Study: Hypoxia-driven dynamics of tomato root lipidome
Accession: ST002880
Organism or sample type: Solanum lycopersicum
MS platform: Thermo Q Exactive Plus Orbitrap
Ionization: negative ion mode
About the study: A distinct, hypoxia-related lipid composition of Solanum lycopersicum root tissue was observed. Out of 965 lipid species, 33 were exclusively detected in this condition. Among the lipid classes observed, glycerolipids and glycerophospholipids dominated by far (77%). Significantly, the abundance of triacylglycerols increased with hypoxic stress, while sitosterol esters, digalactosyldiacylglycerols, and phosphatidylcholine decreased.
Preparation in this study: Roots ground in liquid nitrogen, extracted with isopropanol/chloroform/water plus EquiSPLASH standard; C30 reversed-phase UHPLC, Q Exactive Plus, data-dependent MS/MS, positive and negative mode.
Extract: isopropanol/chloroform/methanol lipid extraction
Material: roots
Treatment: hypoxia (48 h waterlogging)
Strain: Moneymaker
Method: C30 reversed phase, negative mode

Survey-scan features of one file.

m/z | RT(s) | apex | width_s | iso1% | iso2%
480.9416 | 212 | 1.4e5 | 13 | 21 | -
158.9688 | 212 | 7.6e4 | 13 | - | -
158.9089 | 212 | 7.0e4 | 15 | - | -
482.9387 | 213 | 1.5e5 | 11 | 22 | -
112.9799 | 213 | 8.3e4 | 15 | - | -
112.9882 | 215 | 1.1e5 | 29 | - | -
193.9306 | 215 | 7.3e4 | 20 | - | -
113.0228 | 216 | 1.1e5 | 12 | - | -
293.2124 | 217 | 8.4e4 | 14 | - | -
142.9281 | 219 | 5.3e5 | 4 | - | -
226.9781 | 219 | 4.3e5 | 27 | - | -
113.9875 | 219 | 4.0e5 | 17 | - | -
131.9144 | 219 | 3.7e5 | 14 | - | -
438.1352 | 219 | 1.6e5 | 15 | - | -
112.9450 | 219 | 1.1e5 | 16 | - | -
112.9801 | 219 | 1.0e5 | 8 | - | -
102.9305 | 219 | 9.7e4 | 20 | - | -
158.9897 | 219 | 7.7e4 | 22 | - | -
130.9277 | 220 | 2.1e5 | 5 | - | -
393.1378 | 220 | 8.8e4 | 17 | - | -
113.0225 | 222 | 1.3e5 | 9 | - | -
115.9159 | 222 | 8.5e4 | 19 | - | -
117.9177 | 222 | 3.7e5 | 5 | - | -
113.9875 | 223 | 3.4e5 | 4 | - | -
100.9245 | 223 | 3.4e5 | 16 | - | -
113.0238 | 223 | 9.9e4 | 7 | - | -
117.9350 | 224 | 5.5e5 | 5 | - | -
117.9177 | 224 | 4.5e5 | 8 | - | -
130.9277 | 224 | 2.4e5 | 12 | - | -
115.8793 | 224 | 9.8e4 | 10 | - | -
114.9885 | 224 | 7.9e4 | 18 | - | -
536.1175 | 225 | 3.5e5 | 23 | - | -
664.4199 | 225 | 1.3e5 | 14 | 42 | -
134.9206 | 225 | 1.3e5 | 4 | - | -
112.9456 | 225 | 1.1e5 | 10 | - | -
420.1459 | 225 | 1.1e5 | 22 | - | -
158.9100 | 225 | 7.9e4 | 11 | - | -
424.1452 | 226 | 9.7e4 | 21 | - | -
375.1482 | 226 | 7.0e4 | 12 | - | -
112.9802 | 226 | 1.0e5 | 17 | - | -
323.2228 | 227 | 1.3e5 | 21 | - | -
406.1455 | 227 | 8.3e4 | 24 | - | -
537.1194 | 228 | 1.5e5 | 22 | 29 | -
113.9249 | 228 | 5.9e5 | 4 | - | -
113.9875 | 228 | 3.5e5 | 26 | - | -
277.2173 | 228 | 2.6e5 | 21 | - | -
518.9152 | 228 | 1.2e5 | 12 | 25 | 78
516.9181 | 228 | 1.1e5 | 12 | - | -
654.3596 | 228 | 7.2e4 | 9 | 50 | -
248.9603 | 229 | 7.7e4 | 22 | - | -
370.1454 | 229 | 6.7e4 | 9 | - | -
317.2334 | 230 | 8.1e4 | 22 | - | -
113.0232 | 231 | 1.2e5 | 16 | - | -
117.9177 | 232 | 4.2e5 | 9 | - | -
100.9245 | 232 | 3.3e5 | 6 | - | -
112.9463 | 232 | 8.0e4 | 3 | - | -
115.8800 | 232 | 7.2e4 | 7 | - | -
144.9798 | 232 | 7.2e4 | 5 | - | -
101.9323 | 233 | 3.8e5 | 31 | - | -
146.9223 | 233 | 1.9e5 | 47 | - | -
144.9163 | 233 | 8.5e4 | 22 | - | -
121.0281 | 234 | 3.4e5 | 11 | - | -
131.9144 | 235 | 3.2e5 | 10 | - | -
279.0722 | 236 | 4.4e5 | 5 | 8 | -
251.0408 | 236 | 7.6e4 | 5 | - | -
100.9245 | 237 | 3.8e5 | 4 | - | -
115.9158 | 237 | 7.3e4 | 6 | - | -
115.9150 | 238 | 9.6e4 | 33 | - | -
115.9597 | 238 | 9.5e4 | 14 | - | -
210.9158 | 238 | 9.4e4 | 46 | - | -
144.9782 | 238 | 8.7e4 | 13 | - | -
144.9269 | 238 | 1.0e5 | 8 | - | -
144.9164 | 239 | 9.1e4 | 21 | - | -
173.9253 | 240 | 3.6e5 | 45 | - | -
118.9314 | 240 | 7.2e4 | 12 | - | -
737.3968 | 240 | 7.1e4 | 10 | - | -
471.3803 | 241 | 6.7e4 | 12 | - | -
144.8650 | 242 | 8.4e4 | 5 | - | -
115.9605 | 245 | 7.8e4 | 6 | - | -
118.9242 | 245 | 5.5e5 | 3 | - | -
121.0281 | 245 | 4.7e5 | 2 | - | -
131.0338 | 245 | 1.5e5 | 4 | - | -
115.9153 | 245 | 9.7e4 | 18 | - | -
128.9273 | 245 | 8.7e4 | 47 | - | -
112.9803 | 245 | 7.3e4 | 14 | - | -
117.9350 | 246 | 5.3e5 | 6 | - | -
100.9245 | 246 | 3.5e5 | 12 | - | -
279.0722 | 246 | 3.4e5 | 4 | 11 | -
372.1246 | 246 | 1.9e5 | 22 | 24 | -
293.8698 | 246 | 1.7e5 | 21 | 23 | 29
179.8914 | 246 | 1.1e5 | 39 | - | -
144.9282 | 246 | 9.3e4 | 45 | - | -
144.8658 | 246 | 9.2e4 | 17 | - | -
251.0408 | 246 | 7.9e4 | 5 | - | -
112.9454 | 246 | 7.6e4 | 14 | - | -
163.8963 | 246 | 7.4e4 | 29 | - | -
335.9123 | 246 | 7.3e4 | 28 | - | -
128.0340 | 246 | 6.9e4 | 8 | - | -
327.1270 | 247 | 8.0e4 | 11 | - | -
117.9177 | 251 | 4.0e5 | 9 | - | -
